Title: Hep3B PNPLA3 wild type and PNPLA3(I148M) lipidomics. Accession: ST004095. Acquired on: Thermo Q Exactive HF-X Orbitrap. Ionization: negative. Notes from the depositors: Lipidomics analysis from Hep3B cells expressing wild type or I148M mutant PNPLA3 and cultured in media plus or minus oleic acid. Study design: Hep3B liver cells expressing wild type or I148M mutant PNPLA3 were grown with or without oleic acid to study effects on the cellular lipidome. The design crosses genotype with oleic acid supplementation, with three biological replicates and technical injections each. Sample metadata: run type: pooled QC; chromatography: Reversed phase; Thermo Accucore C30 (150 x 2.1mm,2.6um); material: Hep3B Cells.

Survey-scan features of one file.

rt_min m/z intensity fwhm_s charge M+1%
17.55 870.7043 1.8e5 8 1 51
17.60 866.6648 1.3e5 29 - -
17.60 938.6874 8.1e4 19 1 59
17.60 792.6189 4.3e4 6 - -
17.60 1046.7731 4.1e4 4 1 73
17.63 706.6361 3.0e5 5 1 56
17.63 774.6228 2.6e5 5 1 55
17.63 696.6071 4.4e4 4 - -
17.63 723.6265 4.2e4 7 - -
17.64 852.6493 2.2e5 7 1 62
17.64 814.6355 1.7e5 8 1 64
17.64 339.1998 8.8e4 262 1 22
17.64 758.6082 6.6e4 7 1 53
17.66 784.6232 1.5e5 7 1 46
17.67 710.6221 2.5e5 6 1 46
17.67 737.6416 1.5e5 6 1 37
17.67 674.6462 8.7e4 5 - -
17.67 867.6688 7.9e4 29 - -
17.67 748.6161 4.6e4 14 - -
17.69 834.6289 1.3e5 6 1 59
17.69 900.7159 5.1e4 6 1 77
17.71 1085.7799 7.8e4 9 1 71
17.72 720.6136 2.8e5 5 1 42
17.72 1834.4298 6.4e4 4 1 111
17.72 766.6025 4.1e4 5 - -
17.74 763.6302 1.5e5 5 - -
17.75 750.6239 1.1e5 7 1 60
17.77 682.6364 1.5e5 7 1 44
17.77 985.7482 9.0e4 7 1 43
17.77 248.9451 4.5e4 21 - -
17.77 864.6498 4.2e4 6 1 57
17.79 747.6155 1.5e5 14 - -
17.80 1011.7640 3.0e5 10 1 66
17.80 786.6387 6.4e4 7 - -
17.82 840.6209 3.9e4 20 - -
17.83 1105.7672 6.1e4 5 1 77
17.85 719.5864 9.8e4 117 - -
17.87 202.9391 8.0e4 109 - -
17.88 854.6644 2.0e5 6 1 47
17.88 244.9005 1.3e5 149 - -
17.88 204.9399 1.3e5 91 - -
17.88 668.6130 8.6e4 5 - -
17.88 792.6180 6.8e4 7 - -
17.88 221.1544 5.5e4 5 - -
17.88 567.5363 5.4e4 46 - -
17.88 793.5540 4.9e4 3 - -
17.88 732.6243 4.0e4 11 - -
17.89 747.6332 2.9e5 3 1 32
17.89 214.4625 1.3e5 7 - -
17.89 780.6717 1.2e5 5 1 52
17.89 1335.2449 8.2e4 5 - -
17.89 694.9869 7.7e4 4 - -
17.89 1345.2759 7.5e4 5 - -
17.89 206.9420 5.9e4 84 - -
17.89 243.1600 5.3e4 15 - -
17.89 302.8331 4.5e4 5 - -
17.89 777.5491 3.8e4 13 - -
17.91 332.9219 6.6e4 9 - -
17.91 1393.9139 6.5e4 25 1 74
17.91 242.9945 5.6e4 96 - -
17.91 941.6952 4.7e4 19 - -
17.91 302.8277 4.4e4 10 - -
17.92 873.7076 3.2e5 18 1 49
17.92 952.7078 1.3e5 4 1 41
17.92 234.9291 9.2e4 167 - -
17.92 656.8856 6.2e4 27 - -
17.94 523.5095 2.0e5 149 - -
17.95 682.6364 4.3e4 5 - -
17.95 750.6236 4.0e4 4 - -
17.98 1908.4456 4.7e4 4 1 143
17.98 721.5870 4.0e4 26 - -
18.01 348.9541 5.7e4 57 - -
18.03 802.6327 8.8e4 6 1 48
18.06 812.5858 4.1e4 31 - -
18.08 843.5926 1.8e5 70 - -
18.08 896.6362 1.5e5 6 1 47
18.08 964.6246 6.7e4 6 1 57
18.09 720.6515 2.3e5 6 1 44
18.09 788.6390 2.0e5 5 1 40
18.11 708.6520 1.8e5 6 - -
18.11 776.6392 1.4e5 6 - -
18.11 230.9313 7.8e4 152 - -
18.11 1039.9031 6.0e4 5 1 61
18.11 845.5985 5.5e4 29 - -
18.11 795.5881 3.9e4 38 - -
18.12 1107.8903 4.1e4 5 1 65
18.14 1343.9013 1.4e5 11 1 89
18.14 763.6042 1.0e5 84 - -
18.14 720.5904 5.4e4 37 - -
18.17 666.6410 1.4e5 5 1 34
18.17 734.6289 7.3e4 6 1 44
18.19 696.6516 2.7e5 6 1 44
18.19 764.6396 1.8e5 6 1 37
18.19 1469.9472 4.6e4 11 1 84
18.20 1391.8991 7.7e4 8 1 83
18.20 878.6647 6.1e4 6 1 60
18.22 1419.9304 1.2e5 12 1 81
18.23 203.9406 4.4e4 131 - -
18.23 816.6495 4.0e4 8 - -
18.30 214.4633 5.6e4 24 - -
18.30 741.5687 4.5e4 69 1 45
18.31 1417.9145 1.5e5 7 1 84
18.31 697.4634 7.7e4 7 2 82
18.32 698.6226 6.8e4 7 1 51
18.32 1485.9010 4.6e4 9 1 94
18.34 1445.9456 1.9e5 14 1 83
18.34 822.6306 4.4e4 5 - -
18.34 823.6259 4.3e4 25 - -
18.37 696.6518 2.0e5 5 1 42
18.37 764.6399 7.4e4 5 1 54
18.37 248.8858 4.1e4 15 - -
18.42 710.4714 7.2e4 9 2 96
18.42 942.7177 7.1e4 24 1 71
18.42 1013.7797 6.7e4 10 1 78
18.42 1511.9174 5.6e4 7 1 84
18.42 1357.9165 4.5e4 7 1 70
18.43 887.7227 2.7e5 22 1 66
18.43 1443.9303 1.8e5 7 1 79
18.43 1471.9623 1.4e5 17 1 78
18.43 706.6724 8.7e4 4 1 44
18.43 1065.8100 5.9e4 9 1 86
18.45 735.5817 2.3e5 157 - -
18.46 1383.9329 1.1e5 9 1 84
18.48 1039.7952 2.2e5 6 1 65
18.48 842.6659 6.2e4 5 1 65
18.48 214.4611 4.9e4 6 - -
18.48 955.7109 4.0e4 14 - -
18.49 248.9725 2.1e5 39 - -
18.51 537.5252 2.4e5 123 - -
18.51 820.7405 6.5e4 5 1 74
18.51 848.6752 6.2e4 30 - -
18.51 504.9365 4.4e4 12 - -
18.52 1469.9444 1.0e5 10 1 94
18.52 248.9481 5.3e4 13 - -
18.52 723.4793 4.0e4 13 1 57
18.52 577.5564 4.0e4 67 - -
18.54 249.0336 5.0e4 30 - -
18.55 236.9299 1.4e5 223 - -
18.55 214.4639 5.4e4 12 - -
18.58 1409.9494 1.6e5 8 1 83
18.60 748.6454 2.6e5 4 1 52
18.60 1345.9161 7.9e4 12 1 106
18.60 670.6275 6.0e4 4 - -
18.61 890.6866 7.9e4 25 - -
18.61 795.6355 4.7e4 28 - -
18.63 874.6928 5.0e4 24 1 65
18.64 762.6005 1.9e5 97 - -
18.64 916.7023 1.2e5 31 - -
18.66 712.6383 1.0e5 6 - -
18.66 1393.9151 8.8e4 11 1 79
18.66 739.6581 6.2e4 5 - -
18.66 836.6446 5.8e4 5 1 59
18.66 891.6888 4.8e4 22 - -
18.67 538.5287 8.9e4 91 - -
18.67 1497.9766 6.2e4 9 1 87
18.67 825.6318 3.8e4 22 - -
18.68 1435.9681 9.1e4 9 1 96
18.68 917.7058 7.1e4 33 - -
18.68 676.6619 4.4e4 4 - -
18.71 1419.9303 2.7e5 9 1 88
18.71 698.4713 9.6e4 6 2 85
18.73 1487.9176 9.7e4 9 1 72
18.73 737.5803 9.3e4 107 - -
18.73 1555.9043 5.3e4 10 1 84
18.76 861.5926 8.1e4 84 - -
18.76 1011.8108 6.1e4 16 - -
18.76 716.6161 4.2e4 10 - -
18.76 773.6416 3.9e4 46 - -
18.77 747.6160 1.8e5 138 - -
18.77 249.0307 4.4e4 12 - -
18.79 473.2824 9.7e4 50 - -
18.79 712.4823 6.3e4 10 - -
18.79 820.7405 4.1e4 5 - -
18.80 1513.9335 1.4e5 9 1 78
18.80 711.4793 1.0e5 11 2 111
18.80 1581.9193 7.6e4 8 1 81
18.80 846.7563 6.1e4 4 1 54
18.80 1649.9078 5.3e4 4 1 68
18.80 1495.9594 4.1e4 17 1 93
18.82 840.6212 6.4e4 65 1 82
18.83 1473.9770 2.6e5 14 1 95
18.83 834.7561 1.0e5 4 1 56
18.86 856.6802 6.8e4 7 - -
18.88 1385.9478 1.1e5 12 1 76
18.88 229.9052 8.4e4 89 - -
18.88 725.4903 5.1e4 8 - -
18.89 1471.9611 2.8e5 9 1 92
18.89 839.6184 1.0e5 85 - -
18.89 724.4868 7.9e4 10 2 91
18.89 1607.9351 5.8e4 12 - -
18.89 629.4430 4.4e4 31 - -
18.91 551.5408 2.0e5 103 1 40
18.91 748.6187 4.6e4 97 - -
18.91 249.0342 4.3e4 10 - -
18.92 859.5883 3.2e5 113 1 68
18.92 1539.9485 7.5e4 9 1 96
18.95 1411.9637 2.4e5 9 1 79
18.95 1608.9393 5.5e4 8 - -
18.95 724.6851 4.5e4 6 1 66
18.97 248.9724 2.3e5 28 - -
18.97 736.5850 1.1e5 132 - -
18.97 659.4537 4.4e4 45 - -
18.98 595.5676 4.8e4 62 - -
18.98 968.8494 4.4e4 5 - -
18.98 967.8446 4.4e4 5 - -
19.01 1433.9450 3.9e4 14 - -
19.02 1476.9974 2.1e5 20 - -
19.02 1497.9740 5.7e4 9 1 87
19.04 1459.9595 4.4e4 8 1 74
19.05 1437.9813 1.9e5 9 1 97
19.05 1347.9309 5.1e4 11 1 81
19.07 715.6128 8.4e4 69 - -
19.08 1373.9475 2.3e5 12 1 81
19.08 521.9134 4.4e4 9 - -
19.08 1558.9245 4.4e4 11 - -
19.10 1421.9453 1.7e5 13 1 89
19.10 846.7557 1.0e5 8 1 72
19.10 214.4647 5.6e4 10 - -
19.11 820.7407 9.7e4 4 - -
19.11 1489.9323 5.9e4 11 - -
19.11 757.6465 4.8e4 17 - -
19.11 699.9805 4.3e4 10 2 61
19.13 566.5599 9.6e4 82 - -
19.13 822.7549 9.4e4 5 1 53
19.13 1463.9983 4.8e4 6 1 51
19.14 248.9722 2.7e5 11 - -
19.14 916.7581 5.7e4 4 1 65
19.14 1396.9326 4.9e4 11 - -
19.14 738.5828 4.8e4 101 - -
19.14 226.9109 4.2e4 14 - -
19.16 699.4793 6.7e4 9 - -
19.16 1490.9371 6.4e4 13 1 47
19.16 623.5986 3.8e4 82 - -
19.17 712.4869 1.1e5 12 2 99
19.17 1583.9336 7.7e4 12 1 96
19.17 236.1051 6.6e4 117 - -
19.19 1515.9476 1.4e5 10 1 86
19.19 244.9852 1.4e5 356 - -
19.19 213.9104 5.8e4 78 - -
19.19 1557.9230 4.0e4 20 - -
19.20 299.9189 2.8e5 115 - -
19.22 297.1620 3.9e4 74 - -
19.23 583.5299 2.4e5 91 - -
19.23 565.5563 2.2e5 93 - -
19.23 481.3322 9.8e4 63 - -
19.23 214.4615 7.2e4 47 - -
19.23 727.6476 6.2e4 23 - -
19.23 221.1543 6.1e4 20 - -
19.23 294.1792 6.0e4 39 - -
19.24 1473.9760 3.5e5 11 1 98
19.24 639.5928 1.2e5 71 - -
19.24 725.4949 1.1e5 11 2 95
19.24 541.4831 8.4e4 94 - -
19.24 610.5615 5.9e4 40 - -
19.26 499.4353 2.7e5 93 - -
19.26 1541.9645 1.2e5 9 1 83
19.27 708.6880 8.0e4 5 - -
19.27 1609.9493 5.8e4 12 1 103
19.29 862.6845 6.1e4 5 - -
19.29 727.5998 4.7e4 117 - -
19.29 1387.9620 4.2e4 15 1 75
19.31 248.9723 2.4e5 10 - -
19.31 407.1686 8.4e4 97 - -
19.31 1294.1249 5.7e4 5 1 83
19.31 277.1443 4.7e4 10 - -
19.31 688.9570 4.2e4 39 - -
19.32 559.4397 5.5e4 58 - -
19.32 1677.9385 4.2e4 9 1 91
19.35 1413.9791 1.2e5 13 1 99
19.35 713.6198 8.1e4 104 - -
19.35 1499.9884 3.9e4 12 1 91
19.35 570.5171 3.8e4 39 - -
19.36 744.5977 5.4e4 121 - -
19.36 1462.9801 4.4e4 8 1 53
19.38 248.9721 2.6e5 4 - -
19.38 1478.0087 1.9e5 10 1 73
19.39 249.0352 9.0e4 16 - -
19.41 1439.9956 1.9e5 11 1 95
19.41 1461.9758 4.4e4 12 - -
19.42 504.9363 9.3e4 12 - -
19.42 848.7723 7.9e4 5 1 49
19.42 462.3225 4.7e4 21 - -
19.42 248.9360 3.9e4 20 - -
19.44 822.7557 4.9e4 5 1 81
19.44 582.5307 4.5e4 98 - -
19.45 248.9721 2.7e5 5 - -
19.45 248.8873 9.0e4 15 - -
19.50 1592.3766 6.1e4 9 1 96
19.50 214.4624 6.0e4 9 - -
19.51 1376.9665 1.1e5 12 - -
19.51 811.5815 4.2e4 11 1 56
19.51 1467.0138 4.0e4 7 - -
19.53 995.8759 1.8e5 5 1 72
19.53 713.4946 7.3e4 11 - -
19.53 525.4705 4.8e4 69 - -
19.53 1063.8632 4.3e4 4 1 76
19.54 584.5328 1.2e5 83 - -
19.54 1404.9883 7.4e4 14 - -
19.54 1013.8258 5.2e4 19 - -
19.56 1375.9625 1.5e5 12 - -
19.56 1585.9501 4.9e4 11 1 66
19.57 1450.9804 1.8e5 14 - -
19.57 1377.9695 5.6e4 12 - -
19.57 1349.9472 4.5e4 8 - -
19.59 1403.9853 1.8e5 12 - -
19.59 1517.9622 6.6e4 13 1 96
19.60 612.5639 8.7e4 73 - -
19.60 569.5138 7.8e4 39 - -
19.60 1544.9819 6.2e4 12 1 60
19.60 1294.1251 5.0e4 5 1 93
19.60 625.5768 4.6e4 38 - -
19.60 1458.0222 4.5e4 9 - -
19.62 713.9962 6.0e4 12 2 58
19.62 300.9197 4.2e4 69 - -
19.62 806.9190 3.8e4 8 - -
19.63 1475.9916 1.8e5 12 1 104
19.63 1611.9633 4.9e4 5 1 106
19.64 579.5721 1.7e5 101 - -
19.64 726.5024 8.7e4 12 1 42
19.64 1543.9765 7.1e4 13 - -
19.64 557.5021 3.9e4 35 - -
19.67 506.9814 5.4e4 41 - -
19.69 848.7712 2.5e5 5 1 57
19.69 332.9218 1.5e5 14 - -
19.69 220.8771 1.4e5 38 - -
19.69 1480.0207 9.0e4 13 - -
19.69 488.8933 4.6e4 19 - -
19.69 240.9283 4.5e4 13 - -
19.69 1007.8963 4.1e4 26 - -
19.71 446.9055 2.1e5 33 - -
19.71 306.9189 1.6e5 34 - -
19.71 214.4611 1.0e5 8 - -
19.71 216.8792 9.6e4 73 - -
19.71 727.0040 6.5e4 16 - -
19.71 266.9322 5.5e4 13 - -
19.71 368.8894 5.5e4 26 - -
19.71 514.4543 5.2e4 32 - -
19.71 655.6235 5.0e4 5 - -
19.71 387.1022 4.8e4 13 - -
19.71 1482.0305 4.1e4 5 - -
19.71 396.8911 3.9e4 11 - -
19.71 328.9802 3.8e4 24 - -
19.72 304.9140 9.2e4 16 - -
19.72 582.8803 7.7e4 21 - -
19.72 248.9884 7.4e4 9 - -
19.72 336.9415 7.2e4 13 - -
19.72 248.9275 6.2e4 11 - -
19.72 430.9282 6.2e4 35 - -
19.72 272.0193 6.1e4 28 - -
19.72 394.8917 5.9e4 12 - -
19.72 248.7132 5.2e4 9 - -
19.72 300.9019 4.9e4 13 - -
19.72 464.9546 4.7e4 15 - -
19.72 486.4224 4.0e4 16 - -
19.73 249.0313 2.1e5 10 - -
19.73 334.9971 1.5e5 14 - -
19.73 1442.0092 9.7e4 11 1 80
19.73 435.8936 4.9e4 24 - -
19.73 356.1438 4.6e4 18 - -
19.73 453.9258 4.5e4 11 - -
19.73 520.9326 4.2e4 9 - -
19.75 400.9090 1.5e5 26 - -
19.75 536.8838 1.5e5 33 - -
19.75 404.9292 7.0e4 14 - -
19.75 1481.0273 6.4e4 13 - -
19.75 367.9605 6.1e4 15 - -
19.75 436.8768 4.6e4 26 - -
19.75 462.8795 4.2e4 16 - -
19.75 315.2539 4.2e4 92 - -
19.75 226.9714 4.1e4 8 - -
19.75 520.8867 4.1e4 8 - -
19.75 249.2049 3.8e4 10 - -
19.76 248.9404 9.9e4 15 - -
19.76 265.9505 5.3e4 13 - -
19.76 949.7495 5.3e4 5 - -
19.76 410.9513 5.2e4 31 - -
19.76 668.6265 5.2e4 68 - -
19.76 203.9285 4.1e4 19 - -
19.78 593.5877 2.0e5 92 1 39
19.78 348.9539 1.3e5 14 - -
19.78 333.9379 7.0e4 35 - -
19.78 248.9843 6.1e4 13 - -
19.78 330.9932 4.0e4 13 - -
19.78 540.9053 3.9e4 11 - -
19.78 269.2121 3.9e4 21 - -
19.79 514.8928 1.4e5 34 - -
19.79 538.9594 9.1e4 32 - -
19.79 214.4587 8.8e4 11 - -
19.79 296.8927 8.5e4 39 - -
19.79 1415.9940 7.5e4 11 1 86
19.79 556.8805 5.8e4 19 - -
19.81 1294.1260 1.3e5 5 1 64
19.81 604.8717 5.3e4 32 - -
19.81 396.9675 5.2e4 13 - -
19.82 521.9131 2.0e5 16 - -
19.82 374.9065 1.2e5 30 - -
19.82 656.8851 1.2e5 17 - -
19.82 470.9717 1.0e5 32 - -
19.82 436.9491 8.6e4 15 - -
19.82 580.5755 7.9e4 91 - -
